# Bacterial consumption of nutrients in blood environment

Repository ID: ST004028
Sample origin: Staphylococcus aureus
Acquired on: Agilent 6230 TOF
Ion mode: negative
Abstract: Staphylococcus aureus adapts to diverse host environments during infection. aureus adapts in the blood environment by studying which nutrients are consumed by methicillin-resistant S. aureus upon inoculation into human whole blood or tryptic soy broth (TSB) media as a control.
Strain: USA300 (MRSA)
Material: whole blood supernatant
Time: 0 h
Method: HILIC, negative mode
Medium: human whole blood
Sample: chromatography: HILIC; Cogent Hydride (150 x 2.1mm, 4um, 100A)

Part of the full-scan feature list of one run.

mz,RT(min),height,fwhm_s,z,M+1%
878.530,4.15,1.1e4,37,-,-
489.126,4.15,6.5e3,31,-,-
818.537,4.16,2.8e4,35,-,-
198.924,4.16,1.3e4,51,-,-
224.047,4.16,1.2e4,50,-,-
601.138,4.16,7.5e3,11,-,-
202.098,4.18,6.4e3,9,-,-
514.323,4.20,3.7e4,11,1,33
405.226,4.20,7.8e3,9,-,-
597.103,4.20,7.4e3,13,-,-
222.050,4.21,3.0e4,54,-,-
256.927,4.21,1.5e4,9,-,-
617.155,4.21,1.4e4,13,-,-
220.957,4.21,1.3e4,45,-,-
368.914,4.21,1.1e4,14,-,-
566.157,4.21,7.8e3,12,-,-
918.541,4.21,7.2e3,27,1,63
117.018,4.21,6.6e3,134,-,-
161.044,4.21,6.5e3,11,-,-
790.515,4.21,6.2e3,28,1,61
549.166,4.23,3.5e4,14,-,-
224.950,4.23,1.6e4,32,-,-
146.026,4.23,1.3e4,19,-,-
111.859,4.23,1.3e4,7,-,-
225.002,4.23,8.1e3,18,-,-
362.945,4.23,7.6e3,14,-,-
278.903,4.25,1.3e4,52,-,-
607.127,4.25,8.5e3,14,-,-
277.904,4.25,6.8e3,17,-,-
850.556,4.26,2.3e4,33,1,54
279.144,4.26,1.1e4,16,-,-
306.161,4.26,6.7e3,18,-,-
503.151,4.26,6.3e3,39,-,-
283.004,4.28,1.2e4,48,-,-
148.969,4.28,1.2e4,83,-,-
369.107,4.28,7.7e3,12,-,-
261.050,4.28,6.7e3,25,-,-
852.569,4.30,1.9e4,34,1,56
129.019,4.30,8.3e3,12,-,-
364.172,4.31,1.7e4,18,-,-
